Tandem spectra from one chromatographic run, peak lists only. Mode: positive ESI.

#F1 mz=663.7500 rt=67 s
**++++ (>50%)** 551.296, 607.278
**+++ (15-50%)** 495.270, 552.195, 607.462, 608.232
**++ (4-15%)** 364.178, 402.799, 546.024, 546.237, 551.647, 552.496, 575.027, 593.147, 599.091, 599.993, 601.084, 601.817, 608.590, 609.349, 619.306, 622.460, 628.683, 641.959, 657.053
**+ (<4%)** 316.115, 521.993, 597.944

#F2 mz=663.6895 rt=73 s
**++++ (>50%)** 551.292, 607.261
**+++ (15-50%)** 495.211, 552.344, 608.278
**++ (4-15%)** 317.991, 438.152, 496.205, 504.709, 547.057, 553.300, 553.504, 565.991, 590.023, 599.003, 600.186, 605.960, 608.437, 609.193, 616.178, 618.048, 618.248, 625.709, 627.897, 646.014, 646.756, 647.428, 652.772

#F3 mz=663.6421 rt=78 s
**++++ (>50%)** 551.259, 607.273
**+++ (15-50%)** 552.245, 608.397
**++ (4-15%)** 373.777, 422.022, 424.866, 442.931, 495.112, 495.384, 496.270, 552.487, 553.268, 597.084, 600.047, 600.429, 607.441, 615.912, 616.337, 617.126, 617.980, 628.178, 632.428, 643.885
**+ (<4%)** 496.022, 532.335, 567.372, 577.867

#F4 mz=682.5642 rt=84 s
**++++ (>50%)** 210.174
**+++ (15-50%)** 211.090, 228.076, 426.026, 452.178, 455.213, 473.272, 555.027, 577.023, 584.678, 618.238, 621.116, 625.314, 635.178, 663.114, 675.210, 677.683, 680.173
**++ (4-15%)** 209.899, 326.148, 449.085, 484.084, 515.678, 526.046, 552.928, 607.276, 632.334, 664.740

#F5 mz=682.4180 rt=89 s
**++++ (>50%)** 210.159, 228.084
**+++ (15-50%)** 275.897, 308.303, 328.365, 426.338, 448.022, 461.210, 470.272, 472.806, 473.211, 521.968, 554.272, 555.276, 618.286, 619.114, 622.022, 634.835, 636.961, 647.040, 662.867, 663.266, 664.173, 669.303, 674.807
**++ (4-15%)** 455.304, 597.147, 638.997

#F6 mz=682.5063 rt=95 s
**++++ (>50%)** 210.082, 632.251, 663.966
**+++ (15-50%)** 228.071, 229.171, 323.053, 358.928, 427.022, 474.085, 486.093, 553.022, 554.403, 555.261, 610.929, 617.801, 618.037, 619.977, 620.898, 635.810, 635.967, 654.117, 654.584, 656.178, 662.928, 663.308, 664.272, 664.999, 680.928

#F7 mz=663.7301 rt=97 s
**++++ (>50%)** 551.258, 607.341
**+++ (15-50%)** 495.216, 552.222, 608.377
**++ (4-15%)** 334.115, 336.022, 381.241, 382.368, 465.241, 481.159, 494.961, 496.206, 496.835, 551.804, 553.305, 589.055, 606.077, 607.566, 607.997, 609.326, 619.144, 627.184, 636.963, 642.397, 645.030, 645.881, 646.101

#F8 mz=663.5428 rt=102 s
**++++ (>50%)** 551.249, 607.296
**+++ (15-50%)** 552.287, 553.320, 601.075, 607.482, 608.277
**++ (4-15%)** 335.147, 375.928, 450.084, 495.262, 496.212, 515.084, 517.178, 534.976, 538.053, 549.097, 600.821, 602.197, 605.960, 608.018, 609.179, 618.152, 635.971, 641.022, 645.120, 646.834, 648.280

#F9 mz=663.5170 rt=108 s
**++++ (>50%)** 607.291
**+++ (15-50%)** 495.153, 551.223, 552.297, 608.372
**++ (4-15%)** 334.085, 353.084, 390.181, 455.084, 496.243, 550.149, 600.095, 606.867, 609.365, 625.210
**+ (<4%)** 325.210, 332.088, 333.116, 355.367, 385.466, 453.254, 454.034, 471.678, 520.086, 553.219, 574.871, 619.069

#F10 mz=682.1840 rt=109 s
**++++ (>50%)** 210.128
**+++ (15-50%)** 228.092, 229.143, 258.835, 455.308, 470.167, 473.139, 497.054, 498.771, 499.431, 505.969, 517.243, 519.960, 525.147, 539.804, 555.321, 591.152, 646.803, 655.468, 655.836, 663.178, 663.876, 664.137
**++ (4-15%)** 325.084, 451.209, 509.680, 533.022, 644.691

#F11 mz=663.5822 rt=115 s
**++++ (>50%)** 551.214, 607.325, 608.278
**+++ (15-50%)** 495.141, 533.741, 551.429, 552.226, 644.991
**++ (4-15%)** 333.116, 334.180, 335.210, 382.334, 409.273, 480.368, 492.245, 562.399, 599.084, 601.011, 603.084, 607.653, 607.932, 608.519, 609.304, 618.005, 621.025, 628.148, 640.992, 661.974

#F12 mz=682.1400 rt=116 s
**++++ (>50%)** 210.125, 228.110, 374.241, 555.298
**+++ (15-50%)** 211.100, 229.077, 295.897, 297.147, 356.086, 396.008, 455.319, 471.053, 498.335, 572.945, 618.185, 619.086, 619.784, 619.960, 622.085, 633.650, 634.358, 635.059, 639.741, 647.772, 650.212, 663.191, 663.560, 664.116

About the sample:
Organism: Fungi
Instrument: amaZon X
Preparation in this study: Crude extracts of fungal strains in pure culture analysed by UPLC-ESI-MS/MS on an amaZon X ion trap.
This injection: method: UPLC-ESI-MS/MS, amaZon X; material: crude extract of pure fungal culture; setting: root endosphere isolate
Dataset: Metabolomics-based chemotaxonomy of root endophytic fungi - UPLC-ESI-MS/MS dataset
